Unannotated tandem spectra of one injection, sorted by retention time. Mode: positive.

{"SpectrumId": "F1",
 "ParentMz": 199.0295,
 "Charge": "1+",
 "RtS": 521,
 "msms": [[78.9972,4],[97.0076,18],[106.9919,43],[125.0025,100],[130.0078,3],[148.0185,4],[158.0030,47],[176.0135,28]]}

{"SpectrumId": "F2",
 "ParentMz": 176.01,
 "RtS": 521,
 "msms": [[78.9973,4],[97.0078,26],[106.9921,38],[120.0237,2],[125.0027,100],[130.0081,3],[138.0343,3],[148.0187,12],[158.0032,23],[166.0293,13],[176.0137,17]]}

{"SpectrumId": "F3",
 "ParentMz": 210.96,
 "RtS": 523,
 "msms": [[81.0701,1],[95.0859,1],[109.0649,1],[109.1013,1],[123.0806,1],[133.1014,1],[137.0964,1],[139.0060,1],[147.9719,2],[151.0751,1],[151.1121,13],[165.1278,2],[174.9828,26],[175.9906,9],[179.1071,1],[187.9659,1],[193.1224,1],[210.9596,100]]}

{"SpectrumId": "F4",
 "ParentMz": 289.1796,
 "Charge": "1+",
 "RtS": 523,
 "msms": [[85.0286,33],[88.0759,9],[109.0649,12],[125.0598,15],[133.1014,27],[145.1014,13],[151.0757,79],[165.0914,14],[171.1171,12],[177.0915,11],[185.1327,8],[187.1485,17],[191.1070,19],[213.1276,14],[229.1586,10],[243.2514,13],[271.1694,100],[289.1797,75]]}

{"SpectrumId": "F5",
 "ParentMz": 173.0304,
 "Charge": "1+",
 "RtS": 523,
 "msms": [[80.9927,1],[97.0077,3],[99.0033,12],[104.0085,2],[122.0193,67],[132.0036,23],[145.0354,2],[150.0142,100],[173.0302,4]]}

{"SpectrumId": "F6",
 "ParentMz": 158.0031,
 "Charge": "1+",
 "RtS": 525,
 "msms": [[78.9972,9],[97.0076,44],[106.9919,46],[120.0236,2],[125.0025,100],[130.0078,2],[148.0185,3],[158.0029,2]]}

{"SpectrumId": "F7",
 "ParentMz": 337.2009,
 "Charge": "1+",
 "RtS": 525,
 "msms": [[85.0650,26],[97.0286,96],[105.0701,21],[109.0649,17],[111.0807,21],[119.0856,17],[121.1013,27],[123.0802,20],[129.0549,22],[133.1012,19],[137.0598,20],[151.0757,67],[169.1227,24],[193.1227,76],[208.1470,18],[235.1333,27],[305.1736,36],[337.2003,100]]}

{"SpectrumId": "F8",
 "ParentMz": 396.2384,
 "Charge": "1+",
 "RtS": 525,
 "msms": [[83.0494,100],[93.0700,13],[95.0493,48],[95.0857,29],[107.0857,12],[115.0757,13],[121.1014,32],[123.0806,22],[137.0963,14],[139.1119,37],[140.1070,9],[143.0704,10],[163.1122,12],[165.0913,91],[179.1433,36],[360.2180,12],[378.2288,29],[396.2386,18]]}

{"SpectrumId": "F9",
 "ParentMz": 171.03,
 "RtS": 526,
 "msms": [[78.9973,10],[89.0712,1],[97.0078,74],[102.0131,3],[120.0238,44],[130.0081,57],[143.0399,2],[148.0187,100]]}

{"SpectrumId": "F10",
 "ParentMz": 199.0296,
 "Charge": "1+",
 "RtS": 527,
 "msms": [[78.9972,4],[97.0076,18],[106.9919,44],[125.0025,100],[130.0078,3],[148.0185,4],[158.0029,46],[176.0134,27]]}

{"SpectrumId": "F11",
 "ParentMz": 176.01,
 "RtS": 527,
 "msms": [[78.9973,4],[97.0078,26],[106.9921,37],[120.0237,2],[125.0027,100],[130.0080,3],[138.0343,3],[148.0187,12],[158.0032,23],[166.0294,13],[176.0137,17]]}

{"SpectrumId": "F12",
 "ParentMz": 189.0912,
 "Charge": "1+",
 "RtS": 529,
 "msms": [[97.0078,1],[105.0701,1],[124.0152,1],[133.1013,1],[138.0344,5],[143.0858,1],[147.0808,1],[147.1172,1],[148.0188,19],[161.0963,1],[165.9848,1],[166.0294,38],[189.0914,100]]}

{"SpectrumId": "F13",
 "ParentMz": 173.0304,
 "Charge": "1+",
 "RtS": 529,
 "msms": [[97.0077,3],[99.0033,11],[104.0086,2],[122.0193,67],[132.0036,23],[145.0355,3],[150.0143,100],[173.0302,5]]}

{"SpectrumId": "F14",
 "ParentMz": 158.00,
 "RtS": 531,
 "msms": [[78.9972,10],[97.0076,45],[106.9919,48],[120.0237,2],[125.0025,100],[130.0078,2],[148.0185,3],[158.0029,2]]}

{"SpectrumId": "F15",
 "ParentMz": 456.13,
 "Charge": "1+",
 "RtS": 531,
 "msms": [[75.0444,1],[81.0702,2],[91.0542,1],[93.0701,1],[95.0492,1],[105.0700,1],[109.0650,1],[119.0858,2],[133.1015,1],[145.1015,1],[161.0965,2],[293.1750,1],[366.1703,1],[384.1790,30],[420.1555,62],[424.1858,1],[447.3472,1],[456.1324,100]]}

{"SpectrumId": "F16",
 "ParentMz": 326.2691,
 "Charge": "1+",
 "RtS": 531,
 "msms": [[80.0498,9],[81.0702,4],[82.0654,39],[83.0858,7],[91.0543,4],[93.0700,6],[94.0653,12],[97.1013,10],[110.0603,14],[112.0758,11],[119.0859,4],[181.1590,25],[278.2475,6],[290.2480,10],[302.9462,12],[308.2582,100],[320.9569,4],[326.2725,5]]}

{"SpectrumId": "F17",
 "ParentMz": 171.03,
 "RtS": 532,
 "msms": [[78.9973,10],[97.0077,76],[102.0130,3],[120.0237,47],[130.0080,58],[143.0396,2],[148.0186,100]]}

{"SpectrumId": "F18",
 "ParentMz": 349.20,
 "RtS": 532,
 "msms": [[107.0858,24],[119.0859,22],[139.0756,90],[193.0867,31],[203.1069,35],[211.1485,32],[219.1022,45],[221.1177,31],[229.1225,31],[247.0966,24],[257.1542,69],[269.1902,24],[275.1643,29],[285.1850,39],[303.1946,24],[313.1799,35],[331.1911,53],[349.2012,100]]}

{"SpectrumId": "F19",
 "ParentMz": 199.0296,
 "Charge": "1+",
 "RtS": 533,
 "msms": [[78.9972,4],[97.0076,19],[106.9919,44],[125.0025,100],[130.0078,3],[148.0185,4],[158.0030,47],[176.0134,27]]}

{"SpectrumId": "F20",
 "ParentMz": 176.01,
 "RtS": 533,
 "msms": [[78.9973,4],[97.0078,26],[106.9921,37],[120.0238,2],[125.0027,100],[130.0083,4],[138.0343,3],[148.0187,12],[158.0032,23],[166.0293,14],[176.0137,17]]}

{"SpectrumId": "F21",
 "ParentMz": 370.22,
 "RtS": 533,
 "msms": [[155.1070,1],[176.0865,5],[248.1440,4],[292.1855,3],[308.2165,2],[310.1954,20],[326.2278,2],[328.2067,100],[351.2230,3],[352.2051,1],[370.2176,35]]}

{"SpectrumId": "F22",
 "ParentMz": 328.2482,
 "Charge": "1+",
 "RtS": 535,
 "msms": [[81.0701,4],[84.0446,1],[93.0700,2],[95.0856,5],[98.0602,3],[98.0966,3],[99.0806,5],[107.0857,1],[112.1122,1],[123.0806,4],[135.1169,2],[140.1072,28],[141.0912,5],[149.0235,1],[158.1179,100],[176.1284,44],[310.2375,13],[328.2485,32]]}

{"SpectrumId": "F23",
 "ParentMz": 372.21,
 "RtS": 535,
 "msms": [[135.1159,1],[149.0236,19],[177.0549,10],[178.0823,2],[178.9716,2],[194.9670,2],[222.9981,2],[250.1413,1],[257.0038,5],[257.0385,2],[312.1908,14],[313.0662,8],[330.2022,100],[353.2191,4],[372.2140,22]]}

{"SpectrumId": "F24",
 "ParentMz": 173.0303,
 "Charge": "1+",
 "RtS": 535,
 "msms": [[97.0078,3],[99.0034,12],[104.0086,2],[122.0194,66],[130.0101,2],[132.0037,18],[142.0196,1],[145.0354,2],[149.9406,1],[150.0144,100],[173.0303,4]]}

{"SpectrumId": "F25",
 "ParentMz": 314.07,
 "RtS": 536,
 "msms": [[99.0034,6],[105.0337,5],[106.0370,5],[149.0237,67],[150.0270,100],[177.0549,17],[178.0583,52],[187.0349,8],[188.0383,9],[203.0296,5],[214.0180,6],[214.0537,7],[230.0125,6],[257.0039,18],[257.0398,6],[258.0072,39],[258.0432,17],[314.0695,14]]}

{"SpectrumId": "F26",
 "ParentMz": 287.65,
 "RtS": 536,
 "msms": [[149.0236,100],[150.0269,14],[177.0548,51],[178.0582,10],[187.0147,3],[231.0047,76],[232.0080,11],[246.0819,2],[249.0152,21],[250.0187,3],[254.0204,3],[259.0357,26],[260.0390,6],[277.0462,1]]}

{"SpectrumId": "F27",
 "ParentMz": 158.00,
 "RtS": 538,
 "msms": [[78.9972,10],[97.0076,47],[106.9919,47],[120.0236,2],[125.0024,100],[130.0078,3],[148.0184,4],[158.0029,2]]}

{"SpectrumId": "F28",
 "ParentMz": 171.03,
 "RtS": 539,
 "msms": [[78.9973,10],[97.0077,76],[102.0131,3],[120.0237,46],[130.0081,57],[143.0398,2],[148.0187,100]]}

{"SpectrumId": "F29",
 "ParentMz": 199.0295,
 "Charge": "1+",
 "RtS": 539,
 "msms": [[78.9972,4],[97.0077,19],[106.9920,44],[125.0026,100],[130.0079,3],[148.0186,4],[158.0030,45],[176.0135,27]]}

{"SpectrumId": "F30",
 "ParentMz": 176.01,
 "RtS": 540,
 "msms": [[78.9973,4],[97.0078,26],[106.9921,36],[120.0238,2],[125.0027,100],[130.0085,4],[138.0343,3],[148.0187,12],[158.0032,22],[166.0294,13],[176.0137,17]]}

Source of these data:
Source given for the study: Pseudonitzschia
Mass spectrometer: Q-Exactive
Study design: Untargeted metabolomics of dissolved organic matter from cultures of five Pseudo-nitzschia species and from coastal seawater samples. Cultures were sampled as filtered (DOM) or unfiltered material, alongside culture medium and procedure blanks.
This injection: setting: coastal seawater site; extract: unfiltered; material: coastal seawater dissolved organic matter
Dataset: Pseudonitzschia Metabolomes
MassIVE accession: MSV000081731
